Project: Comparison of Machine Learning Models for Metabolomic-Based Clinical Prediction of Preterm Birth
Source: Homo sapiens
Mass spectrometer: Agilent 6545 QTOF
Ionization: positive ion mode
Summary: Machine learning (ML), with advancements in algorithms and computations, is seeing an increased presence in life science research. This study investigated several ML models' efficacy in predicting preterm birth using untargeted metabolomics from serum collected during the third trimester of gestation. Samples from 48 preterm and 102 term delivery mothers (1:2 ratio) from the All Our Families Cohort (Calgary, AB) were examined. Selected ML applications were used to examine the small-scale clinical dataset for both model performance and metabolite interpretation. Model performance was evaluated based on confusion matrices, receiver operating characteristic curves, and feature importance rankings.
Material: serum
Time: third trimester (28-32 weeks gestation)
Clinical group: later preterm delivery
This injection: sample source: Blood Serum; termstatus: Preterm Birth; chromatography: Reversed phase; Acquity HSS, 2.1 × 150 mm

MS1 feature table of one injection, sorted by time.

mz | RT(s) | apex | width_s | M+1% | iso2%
91.007 | 616 | 1.1e3 | 134 | - | -
384.213 | 617 | 4.3e2 | 3 | - | -
287.197 | 617 | 6.6e2 | 5 | - | -
680.430 | 617 | 4.2e2 | 11 | - | -
825.552 | 617 | 8.8e2 | 11 | 43 | -
243.135 | 617 | 5.0e2 | 6 | - | -
293.207 | 617 | 4.3e2 | 11 | - | -
530.353 | 618 | 4.8e2 | 6 | - | -
347.255 | 618 | 4.3e2 | 8 | - | -
541.845 | 618 | 1.5e3 | 12 | - | -
204.138 | 618 | 1.0e3 | 4 | - | -
421.793 | 618 | 7.1e2 | 10 | - | -
461.283 | 620 | 3.7e2 | 13 | - | -
591.406 | 620 | 1.9e3 | 9 | 28 | -
658.417 | 620 | 6.8e2 | 12 | 77 | -
139.987 | 620 | 4.2e2 | 14 | - | -
413.280 | 620 | 3.5e2 | 8 | - | -
502.288 | 621 | 7.1e2 | 5 | - | -
259.631 | 621 | 5.8e2 | 4 | - | -
140.994 | 621 | 3.6e2 | 12 | - | -
538.866 | 621 | 8.2e2 | 12 | 60 | -
234.160 | 621 | 4.2e2 | 3 | - | -
198.601 | 621 | 1.0e3 | 4 | 34 | -
157.575 | 621 | 9.0e2 | 4 | - | -
203.580 | 622 | 5.8e2 | 3 | - | -
291.160 | 622 | 5.8e2 | 3 | - | -
225.091 | 622 | 3.6e2 | 3 | - | -
438.296 | 622 | 1.3e3 | 4 | 28 | -
224.093 | 622 | 7.1e2 | 5 | - | -
328.178 | 622 | 6.0e2 | 3 | - | -
460.277 | 622 | 5.6e2 | 4 | - | -
333.166 | 622 | 5.6e2 | 3 | - | -
639.385 | 622 | 4.3e2 | 3 | - | -
399.174 | 622 | 1.4e3 | 4 | - | -
416.164 | 622 | 9.1e2 | 3 | - | -
409.265 | 622 | 8.2e2 | 10 | 52 | -
347.181 | 622 | 7.8e2 | 3 | - | -
393.157 | 622 | 7.6e2 | 4 | - | -
333.145 | 623 | 8.8e2 | 3 | - | -
795.541 | 623 | 7.1e2 | 9 | - | -
410.147 | 623 | 5.7e2 | 4 | - | -
221.117 | 623 | 4.9e2 | 4 | - | -
215.105 | 623 | 3.8e2 | 3 | - | -
249.184 | 623 | 1.5e3 | 4 | - | -
354.262 | 623 | 7.7e2 | 5 | - | -
285.654 | 624 | 5.8e2 | 2 | - | -
569.298 | 624 | 4.8e2 | 3 | - | -
145.954 | 624 | 3.5e2 | 6 | - | -
548.377 | 624 | 6.3e2 | 5 | - | -
782.529 | 624 | 5.4e2 | 11 | - | -
531.351 | 624 | 1.7e3 | 3 | 26 | 28
365.135 | 624 | 1.1e3 | 4 | - | -
513.341 | 624 | 6.0e2 | 3 | - | -
402.258 | 625 | 1.8e3 | 11 | 45 | -
285.153 | 625 | 1.5e3 | 4 | - | -
489.338 | 625 | 5.9e2 | 4 | - | -
508.339 | 625 | 4.1e2 | 15 | - | -
781.526 | 626 | 1.3e3 | 11 | - | -
516.853 | 626 | 9.5e2 | 12 | 52 | -
636.906 | 626 | 6.0e2 | 14 | - | -
247.226 | 626 | 4.9e2 | 3 | - | -
290.639 | 626 | 4.2e2 | 5 | - | -
445.312 | 626 | 1.4e3 | 4 | - | -
341.207 | 626 | 7.5e2 | 7 | - | -
308.278 | 627 | 3.8e2 | 3 | - | -
289.640 | 627 | 1.0e3 | 5 | 35 | -
104.106 | 627 | 7.1e2 | 6 | - | -
606.305 | 627 | 3.5e2 | 5 | - | -
636.404 | 628 | 8.3e2 | 13 | - | -
325.157 | 628 | 3.9e2 | 2 | - | -
401.123 | 629 | 3.9e2 | 3 | - | -
249.124 | 629 | 1.1e3 | 3 | - | -
480.343 | 629 | 4.3e2 | 6 | - | -
459.293 | 629 | 1.3e3 | 4 | - | -
476.320 | 629 | 1.0e3 | 3 | 30 | -
78.999 | 629 | 4.7e2 | 20 | - | -
713.442 | 629 | 3.6e2 | 3 | - | -
299.161 | 630 | 1.1e3 | 3 | - | -
504.349 | 630 | 8.3e2 | 4 | - | -
495.342 | 630 | 5.3e2 | 12 | - | -
482.358 | 630 | 5.2e2 | 6 | - | -
322.237 | 630 | 4.4e2 | 2 | - | -
397.197 | 631 | 4.3e2 | 3 | - | -
669.416 | 631 | 4.2e2 | 3 | - | -
497.819 | 631 | 1.5e3 | 13 | 36 | -
614.391 | 631 | 1.3e3 | 13 | - | -
346.132 | 631 | 5.1e2 | 3 | - | -
737.500 | 632 | 1.7e3 | 10 | - | -
494.840 | 632 | 1.0e3 | 9 | - | -
486.327 | 632 | 3.9e2 | 10 | - | -
547.380 | 633 | 9.1e2 | 9 | - | -
614.892 | 633 | 7.2e2 | 15 | 56 | -
298.345 | 633 | 4.6e2 | 22 | - | -
283.187 | 633 | 4.4e2 | 4 | - | -
611.913 | 633 | 4.3e2 | 12 | 62 | -
321.238 | 634 | 4.5e2 | 16 | - | -
738.504 | 634 | 5.8e2 | 11 | - | -
581.365 | 634 | 5.9e2 | 4 | - | -
380.245 | 634 | 5.5e2 | 10 | - | -
126.964 | 635 | 4.0e2 | 28 | - | -
